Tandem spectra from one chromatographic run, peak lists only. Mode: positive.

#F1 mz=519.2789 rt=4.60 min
126.023 40
135.118 25
148.004 463
161.131 22
189.163 34
201.165 88
208.065 55
215.183 53
243.166 18
288.124 25
300.119 21
302.144 23
321.260 27
322.266 18
339.269 102
340.274 21
342.185 19
361.250 50
381.315 18
464.283 373
465.287 132
466.279 53
486.266 999
487.269 67
502.229 166
503.231 40
504.276 194
505.283 35

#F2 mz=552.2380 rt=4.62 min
130.051 250
131.089 100
145.062 999
162.024 162
163.020 199
170.070 101
173.131 105
175.062 111
179.050 322
199.069 167
203.056 101
211.073 154
213.161 144
244.172 379
261.135 187
262.176 135
271.210 112
302.155 126
313.123 147
330.153 502
423.200 158
457.329 417
459.206 162
473.316 132
475.337 326
517.209 109
518.205 524
536.215 230

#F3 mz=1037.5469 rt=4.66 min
339.271 90
464.284 992
465.286 696
466.287 237
482.292 452
483.296 197
484.294 100
485.299 60
500.305 838
501.307 331
502.304 122
504.281 76
522.286 643
523.286 195
524.289 131
538.256 92
539.269 58
544.276 140
965.515 164
966.522 133
983.502 80
1001.515 102
1002.537 75
1019.538 150
1020.559 119
1021.568 66
1022.553 70
1037.551 999

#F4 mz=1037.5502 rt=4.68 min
339.269 71
397.273 93
464.284 999
465.283 408
466.286 214
482.293 302
484.300 55
500.300 202
501.306 165
502.227 142
502.306 78
503.234 60
504.277 196
522.286 912
523.287 315
524.294 110
538.249 115
544.267 297
545.264 126
965.503 313
966.512 223
967.513 61
983.514 71
1001.518 79
1002.528 55
1019.512 68
1019.553 89
1037.550 195

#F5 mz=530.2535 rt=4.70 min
105.069 62
109.102 56
130.052 74
139.024 101
145.061 210
145.099 68
147.117 61
155.148 107
171.075 68
189.164 64
211.076 78
213.163 60
215.176 117
222.185 211
239.148 57
262.180 56
263.141 85
280.171 256
298.179 92
308.166 348
309.169 71
339.266 60
364.187 55
399.323 999
400.319 63
401.211 63
417.336 236
455.219 88

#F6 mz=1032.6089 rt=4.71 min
339.276 56
457.338 58
464.281 999
465.280 302
466.288 100
475.342 56
482.294 200
483.300 73
500.308 167
501.310 48
504.288 56
520.323 54
522.282 48
600.292 73
622.028 47
649.344 54
755.194 53

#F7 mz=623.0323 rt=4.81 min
269.937 41
289.943 70
290.930 42
291.940 44
331.954 90
351.961 70
353.956 46
373.963 43
393.971 217
395.968 42
413.977 138
415.972 128
455.988 196
457.982 53
475.993 212
477.990 375
478.987 42
540.006 988
541.007 132
558.016 318
623.031 999

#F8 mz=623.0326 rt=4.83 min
204.973 40
269.938 38
287.947 35
289.946 65
290.929 38
291.940 39
311.947 34
329.957 37
331.954 114
351.962 81
353.954 51
393.970 241
395.965 56
413.975 140
415.972 134
455.988 206
457.982 67
475.994 221
477.989 384
478.988 46
540.005 999
541.008 115
558.017 314
623.032 952

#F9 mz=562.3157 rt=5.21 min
142.939 999
144.932 56
148.003 322
160.951 61
201.162 49
206.052 31
213.161 72
231.170 32
255.207 55
256.210 60
262.885 36
291.124 31
365.325 125
366.324 46
379.295 35
383.330 49
397.322 34
441.337 278
442.333 43
459.344 89
505.307 33
505.770 34
506.296 78
507.312 48
526.295 283
527.293 111
528.319 154
555.270 36

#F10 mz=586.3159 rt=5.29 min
199.028 48
219.212 34
285.257 38
389.220 32
475.995 45
558.013 100
584.295 742
586.315 999

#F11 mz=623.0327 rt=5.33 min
269.938 51
287.946 53
289.944 51
311.947 46
331.954 114
351.960 78
353.955 44
373.966 37
393.971 219
395.967 50
413.976 129
415.973 126
455.989 193
457.985 51
475.995 202
477.989 366
540.006 978
541.009 112
558.017 320
623.032 999

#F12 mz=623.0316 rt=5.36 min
245.936 38
274.931 36
287.947 48
289.944 58
290.929 39
329.958 45
331.954 112
351.959 84
353.957 50
393.971 237
395.968 42
413.977 150
415.973 139
455.986 214
457.983 61
475.994 231
477.989 399
478.987 53
540.007 999
541.009 125
558.018 315
623.033 964

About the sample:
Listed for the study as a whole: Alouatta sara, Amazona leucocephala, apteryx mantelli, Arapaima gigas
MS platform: maXis
Sample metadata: material: gall bladder; method: positive ESI, C18, maXis qTOF; order: ciconiiformes; extract: methanol (100%)
Data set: BileAcid - AnimalExtracts 88 positive
